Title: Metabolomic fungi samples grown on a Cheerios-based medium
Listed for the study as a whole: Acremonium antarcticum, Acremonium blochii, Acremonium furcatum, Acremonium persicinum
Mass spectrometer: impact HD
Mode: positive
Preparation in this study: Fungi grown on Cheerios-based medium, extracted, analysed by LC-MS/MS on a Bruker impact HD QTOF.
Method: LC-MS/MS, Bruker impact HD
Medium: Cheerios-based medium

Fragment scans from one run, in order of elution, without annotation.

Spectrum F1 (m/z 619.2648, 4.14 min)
++++ (> 50 %)	540.005,616.357
+++ (20–50 %)	477.989,617.357
++ (5–20 %)	223.062,297.080,331.953,393.973,397.093,413.978,415.971,455.985,475.997,558.017,615.354,619.270
+ (≤ 5 %)	541.007,575.279

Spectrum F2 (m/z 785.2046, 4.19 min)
++++ (> 50 %)	411.106
+++ (20–50 %)	397.091,412.110
++ (5–20 %)	395.133,408.099
+ (≤ 5 %)	398.094,400.110,401.092,409.106,413.112

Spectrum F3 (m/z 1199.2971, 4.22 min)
++++ (> 50 %)	211.061,357.097,389.124
+++ (20–50 %)	390.128
++ (5–20 %)	193.050,212.065,358.100
+ (≤ 5 %)	151.040,359.104,391.130,469.100,810.294

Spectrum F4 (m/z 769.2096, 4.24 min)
++++ (> 50 %)	411.106
+++ (20–50 %)	412.110,413.121
++ (5–20 %)	397.091
+ (≤ 5 %)	381.095,414.125

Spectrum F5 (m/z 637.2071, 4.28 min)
++++ (> 50 %)	297.077
+++ (20–50 %)	269.082,283.061,397.090
++ (5–20 %)	163.040,197.047,201.017,219.028,223.062,253.087,259.098,260.101,298.080,299.089,325.145,413.122,581.145,598.471

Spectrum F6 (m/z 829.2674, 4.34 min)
++++ (> 50 %)	397.091
+++ (20–50 %)	219.028,259.095
++ (5–20 %)	151.039,201.016,223.061,233.081,352.157,353.145,395.149,398.093,399.099,411.107,455.169
+ (≤ 5 %)	181.052,237.114,297.076,459.223

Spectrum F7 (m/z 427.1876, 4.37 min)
++++ (> 50 %)	151.039,382.065,425.317
+++ (20–50 %)	215.072,233.084,269.080,384.056
++ (5–20 %)	123.043,123.082,163.041,197.110,212.135,223.060,297.082,315.048,383.067,385.063,410.295

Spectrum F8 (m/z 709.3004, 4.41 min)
++++ (> 50 %)	255.103,311.166,325.145,355.156
+++ (20–50 %)	293.155,299.093,337.145,356.159
++ (5–20 %)	225.092,253.087,256.106,269.082,296.142,300.096,312.169,326.148
+ (≤ 5 %)	265.160,294.159

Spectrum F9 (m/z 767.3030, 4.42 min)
++++ (> 50 %)	376.260,395.148,398.243
+++ (20–50 %)	396.152,399.106
++ (5–20 %)	199.061,203.033,221.044,223.062,377.264,397.092,399.247,413.158
+ (≤ 5 %)	233.061,259.096,309.074,394.275,397.154

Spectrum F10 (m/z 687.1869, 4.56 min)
++++ (> 50 %)	643.197,645.195,687.188
+++ (20–50 %)	561.082,563.082,644.200,646.200
++ (5–20 %)	429.229,504.085,505.093,517.091,519.079,533.088,535.086,545.088,560.074,562.078,647.190

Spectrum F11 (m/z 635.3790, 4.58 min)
++++ (> 50 %)	297.077
+++ (20–50 %)	223.061,269.081,271.206,283.061
++ (5–20 %)	136.080,137.059,187.061,253.087,253.196,255.068,267.065,298.079,325.151,353.139,355.266,381.095,581.148

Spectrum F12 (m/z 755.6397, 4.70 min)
++++ (> 50 %)	309.134,311.146,313.162,325.148,329.105,385.169,407.153
+++ (20–50 %)	137.058,153.127,181.084,269.081,309.167,330.108,353.138,367.158,397.094,467.173,629.567

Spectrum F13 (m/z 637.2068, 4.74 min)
++++ (> 50 %)	297.077
+++ (20–50 %)	269.082,283.062
++ (5–20 %)	253.087,255.067,284.065,298.081,299.089,325.145,353.140,581.145,582.148
+ (≤ 5 %)	163.040,252.043,267.067,270.086,326.147,553.151

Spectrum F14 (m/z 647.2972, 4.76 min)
++++ (> 50 %)	325.144
++ (5–20 %)	137.060,215.070,217.085,223.060,243.066,255.067,269.082,297.077,309.150,310.122,315.091,326.148,353.140,368.145,424.214,567.199,568.201

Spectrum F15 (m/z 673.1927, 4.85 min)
++++ (> 50 %)	269.083,297.077
+++ (20–50 %)	270.085,325.144
++ (5–20 %)	123.042,135.046,137.059,225.091,243.067,244.072,253.088,255.066,267.066,275.055,295.100,298.083,326.151,353.138

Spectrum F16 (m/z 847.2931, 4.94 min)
++++ (> 50 %)	297.077,353.140
+++ (20–50 %)	375.122,435.143
++ (5–20 %)	269.081,298.080,325.145,354.143,376.125,436.146
+ (≤ 5 %)	299.086,326.148,355.148,437.155

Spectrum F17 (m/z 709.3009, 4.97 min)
++++ (> 50 %)	255.103,311.166,325.145,355.155
+++ (20–50 %)	293.154,299.092,337.145
++ (5–20 %)	237.092,253.088,256.106,269.082,294.159,296.143,297.077,300.097,312.168,326.148,356.159

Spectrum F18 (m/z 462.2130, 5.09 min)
++++ (> 50 %)	179.071,269.082
+++ (20–50 %)	297.077,325.146,329.104
++ (5–20 %)	95.087,123.080,149.061,180.076,203.107,255.068,270.083,295.096,326.150,330.105
+ (≤ 5 %)	123.040,255.118,407.147

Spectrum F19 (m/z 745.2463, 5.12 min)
++++ (> 50 %)	331.132,391.152
+++ (20–50 %)	151.039,303.135,309.149,325.144,363.158,367.154,392.157,407.149,653.200
++ (5–20 %)	188.046,189.053,332.134,375.123,408.152,409.162,467.167

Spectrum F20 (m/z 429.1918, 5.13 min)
++++ (> 50 %)	269.081
++ (5–20 %)	121.102,123.081,163.040,179.071,187.040,189.054,213.089,239.074,241.086,253.086,270.086,281.081,297.078,299.093,325.142
+ (≤ 5 %)	135.046,236.130

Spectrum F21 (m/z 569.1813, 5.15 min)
++++ (> 50 %)	163.041
+++ (20–50 %)	151.039,321.076,351.090,377.068,513.121
++ (5–20 %)	123.043,197.080,219.102,293.078,309.078,311.144,323.145,333.080,335.055,349.069,352.098,507.276

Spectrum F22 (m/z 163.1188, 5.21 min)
++++ (> 50 %)	106.066,148.077,149.120
+++ (20–50 %)	105.035,105.058,113.057,119.056,120.045,120.082,121.089,134.098,141.087
++ (5–20 %)	93.059,119.073,126.064,127.071,149.080,150.125

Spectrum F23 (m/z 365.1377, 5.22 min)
++++ (> 50 %)	365.137
++ (5–20 %)	83.086,95.088,121.101,123.081,130.067,136.084,137.099,171.118,179.106,185.137,233.148,243.103,305.208,307.156,309.163,363.184,363.288

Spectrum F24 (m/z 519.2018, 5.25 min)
++++ (> 50 %)	269.083,297.076,325.145
+++ (20–50 %)	121.066,149.061,255.067,270.087
++ (5–20 %)	123.043,163.041,181.086,241.086,255.120,267.066,295.095,298.079,326.147,343.120,517.357

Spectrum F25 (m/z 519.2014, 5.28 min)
++++ (> 50 %)	121.066,149.060,255.067,269.082,297.077,325.144
+++ (20–50 %)	267.067,270.086,295.099
++ (5–20 %)	93.070,150.064,163.040,253.088,256.070,268.072,298.081,310.120,326.149

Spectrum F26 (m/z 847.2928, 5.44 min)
++++ (> 50 %)	297.077,435.143
+++ (20–50 %)	298.081,375.122,436.148
++ (5–20 %)	353.140,376.127
+ (≤ 5 %)	181.086,197.086,209.082,299.080,311.143,325.150,354.146,393.129,411.107,437.152,476.299

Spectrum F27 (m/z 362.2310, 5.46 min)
++++ (> 50 %)	362.232
++ (5–20 %)	109.067,123.082,133.100,149.022,153.057,187.079,193.081,268.301,360.210,360.256

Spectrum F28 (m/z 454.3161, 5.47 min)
++++ (> 50 %)	123.045,166.087,194.082,195.062
+++ (20–50 %)	137.059,139.078,149.062,153.092,163.076,167.070,179.068,181.087,209.079,237.108,253.071,267.123,307.264,323.149

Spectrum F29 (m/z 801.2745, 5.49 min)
++++ (> 50 %)	211.061,357.098
+++ (20–50 %)	193.051,389.124
++ (5–20 %)	212.065,297.077,329.103,358.101,390.127
+ (≤ 5 %)	165.056,269.083,298.082,359.103,437.192,489.119,507.126,545.180,549.138

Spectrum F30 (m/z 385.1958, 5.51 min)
++++ (> 50 %)	213.092,321.186,339.197
+++ (20–50 %)	123.117,173.059,200.084,201.091,214.094,229.087,257.083,311.296,322.192,340.202
++ (5–20 %)	123.081,183.063,215.069,255.118,341.177

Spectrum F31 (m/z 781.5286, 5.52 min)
++++ (> 50 %)	781.529
+ (≤ 5 %)	123.043,137.059,179.070,181.084,195.102,209.083,237.111,255.122,295.154,307.133,311.149,395.172,397.088,399.309,405.169,411.104,423.203

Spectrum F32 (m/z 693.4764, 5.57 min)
++++ (> 50 %)	405.168,693.475
+++ (20–50 %)	123.042,309.133,309.169,311.150,313.163,406.171,499.176
++ (5–20 %)	123.080,137.058,217.087,311.187,321.118,355.281,361.184,443.114,501.190

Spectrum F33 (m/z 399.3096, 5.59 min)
++++ (> 50 %)	399.310
+++ (20–50 %)	343.119
++ (5–20 %)	163.040,344.123
+ (≤ 5 %)	95.088,123.044,133.030,149.060,175.038,251.073,252.082,267.100,279.067,283.099,296.069,297.075,299.131,311.094

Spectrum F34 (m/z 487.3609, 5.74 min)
++++ (> 50 %)	487.362
++ (5–20 %)	133.102,149.097
+ (≤ 5 %)	91.056,95.086,109.067,111.079,123.042,123.080,127.076,134.106,137.056,147.080,149.061,153.091,171.104,193.086,209.081

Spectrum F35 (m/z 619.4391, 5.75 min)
++++ (> 50 %)	619.439
+++ (20–50 %)	540.005
++ (5–20 %)	388.249,475.993,477.989,558.019
+ (≤ 5 %)	123.041,125.993,197.078,251.125,253.145,331.957,389.248,393.975,413.978,415.973,455.988,541.007

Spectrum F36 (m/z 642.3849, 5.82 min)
++++ (> 50 %)	320.115,364.103,382.115
+++ (20–50 %)	234.113,246.114,274.108,292.119,318.099,336.110,374.161,376.177
++ (5–20 %)	257.081,264.125,320.186,331.155,346.095,346.167,383.117

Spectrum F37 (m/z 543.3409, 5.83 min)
++++ (> 50 %)	407.241,543.342
+++ (20–50 %)	408.244
+ (≤ 5 %)	123.043,151.074,209.077,232.131,266.151,351.177,409.247,487.280

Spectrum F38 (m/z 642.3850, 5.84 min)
++++ (> 50 %)	614.423
+++ (20–50 %)	123.042,137.057,139.076,151.074,197.079,209.079,237.112,255.128,266.151,274.107,292.118,318.092,320.113,336.110,364.103,374.158,382.113

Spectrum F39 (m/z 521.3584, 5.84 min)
++++ (> 50 %)	245.166,290.139,317.150
+++ (20–50 %)	216.140,234.153,261.161,262.150,289.153,291.142,318.154,335.161,519.296
++ (5–20 %)	243.149,244.136,251.093,263.158,271.149,519.361

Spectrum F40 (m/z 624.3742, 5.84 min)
++++ (> 50 %)	622.029
++ (5–20 %)	540.006
+ (≤ 5 %)	237.109,393.971,413.979,415.972,455.987,475.992,477.992,558.016

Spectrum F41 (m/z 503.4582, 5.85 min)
++++ (> 50 %)	123.118,364.323,430.369,503.458
+++ (20–50 %)	431.373,432.382
++ (5–20 %)	109.102,110.061,123.081,137.097,181.083,197.079,365.324,433.390,501.355
+ (≤ 5 %)	95.088,113.062,123.043

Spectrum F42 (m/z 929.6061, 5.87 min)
++++ (> 50 %)	476.299
+++ (20–50 %)	474.284,477.302
++ (5–20 %)	475.287
+ (≤ 5 %)	478.304

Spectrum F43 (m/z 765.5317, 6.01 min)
++++ (> 50 %)	765.529
+++ (20–50 %)	490.313,491.318
++ (5–20 %)	137.059,193.087,197.081,235.129,237.109,295.152,297.136,325.149,329.160,341.158,381.192,393.189,403.191,411.106,492.321

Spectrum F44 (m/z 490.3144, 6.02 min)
++++ (> 50 %)	490.315
+++ (20–50 %)	488.299
++ (5–20 %)	434.253,487.362
+ (≤ 5 %)	109.102,123.044,123.081,181.089,183.067,191.068,197.079,209.079,241.085,255.123,267.124,431.352,432.234,488.370

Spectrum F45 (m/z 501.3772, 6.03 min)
++++ (> 50 %)	501.376
++ (5–20 %)	123.042,123.082,137.057,179.107,181.084,195.102,197.079,209.078,223.094,237.111,255.121,267.124,295.154
+ (≤ 5 %)	163.074,179.069,193.088,499.255

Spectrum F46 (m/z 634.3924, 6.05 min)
++++ (> 50 %)	634.393
++ (5–20 %)	578.331
+ (≤ 5 %)	123.041,137.058,181.085,195.100,197.075,209.079,255.119,325.150,329.159,385.169,504.260,522.270,532.324,533.334,579.334,631.455

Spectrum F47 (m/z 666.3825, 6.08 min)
++++ (> 50 %)	407.242
+++ (20–50 %)	295.154
++ (5–20 %)	151.073,152.082,266.151,280.167,296.159,309.169,408.246,421.258,423.240,567.314
+ (≤ 5 %)	123.043,138.066,154.061,310.172,409.252,437.251

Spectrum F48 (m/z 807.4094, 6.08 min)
++++ (> 50 %)	263.056
+++ (20–50 %)	151.040
++ (5–20 %)	245.045,264.060,639.370,640.370,657.379,658.383
+ (≤ 5 %)	152.044,246.049,265.062,395.333,515.245,659.389

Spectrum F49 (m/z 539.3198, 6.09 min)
++++ (> 50 %)	537.305,539.320
+++ (20–50 %)	123.043,181.084,193.085,209.081,237.112
++ (5–20 %)	123.117,137.063,179.070,181.046,195.098,207.099,267.123,279.119,295.153,437.250,481.241

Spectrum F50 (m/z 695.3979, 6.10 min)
++++ (> 50 %)	421.258,581.249
+++ (20–50 %)	123.042,137.059,209.078,237.112,295.119,295.151,297.132,422.262,582.241,637.306,659.287,695.398
++ (5–20 %)	153.054,181.084,223.095,525.181

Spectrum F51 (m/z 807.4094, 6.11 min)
++++ (> 50 %)	151.040,263.056
+++ (20–50 %)	245.045
++ (5–20 %)	264.060,639.368,657.379,658.382
+ (≤ 5 %)	152.043,246.049,265.063,515.246,640.372

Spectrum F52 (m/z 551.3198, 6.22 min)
++++ (> 50 %)	549.340,551.319
+++ (20–50 %)	276.163,377.194,437.218
++ (5–20 %)	123.044,137.056,181.084,195.101,217.124,223.067,225.077,235.136,309.138,355.072,489.323,490.321,495.258

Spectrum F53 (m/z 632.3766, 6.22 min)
++++ (> 50 %)	632.380
++ (5–20 %)	123.042,137.059,181.084,183.062,193.084,195.102,197.080,209.080,223.093,255.122,325.143,329.161,353.124,463.230,572.401,576.314,630.406

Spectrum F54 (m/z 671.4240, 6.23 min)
++++ (> 50 %)	671.424
+++ (20–50 %)	360.216,407.241
++ (5–20 %)	361.218,408.246
+ (≤ 5 %)	151.074,266.148,279.158,362.222,376.196,409.246,449.267,450.270,535.326,615.362,616.364,669.410,669.458

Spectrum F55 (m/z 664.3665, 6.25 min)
++++ (> 50 %)	317.187,345.181,389.172
+++ (20–50 %)	322.167,361.173,375.193,401.247,407.243,445.236
++ (5–20 %)	123.041,197.080,293.137,299.178,307.156,317.153,343.166,346.186,449.265

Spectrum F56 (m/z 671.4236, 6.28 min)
++++ (> 50 %)	360.216,407.241,671.424
++ (5–20 %)	361.219,376.194,408.245,450.268
+ (≤ 5 %)	151.075,223.062,362.221,375.192,409.245,443.203,449.261,451.272,524.339,535.322,604.384

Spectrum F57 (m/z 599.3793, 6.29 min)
++++ (> 50 %)	230.119,232.135,276.124,322.130
+++ (20–50 %)	294.134,304.120,323.134,331.155,378.192,548.319
++ (5–20 %)	169.051,204.139,233.138,248.129,260.128,277.125,278.139,596.377

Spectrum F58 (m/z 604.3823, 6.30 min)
++++ (> 50 %)	604.382
++ (5–20 %)	548.320,602.367
+ (≤ 5 %)	474.248,492.257,546.304,549.322,550.327

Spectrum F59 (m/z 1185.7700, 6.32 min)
++++ (> 50 %)	602.367,603.369
+++ (20–50 %)	604.380
++ (5–20 %)	605.381,689.440
+ (≤ 5 %)	137.058,181.083,209.080,221.117,237.112,266.114,523.336,605.305,690.442,730.456,768.462

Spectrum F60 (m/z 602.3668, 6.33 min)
++++ (> 50 %)	602.367
++ (5–20 %)	546.304
+ (≤ 5 %)	237.094,251.107,279.103,279.158,307.098,353.176,428.243,472.231,474.248,490.242,502.315,528.293,543.378,547.307,548.318,549.320
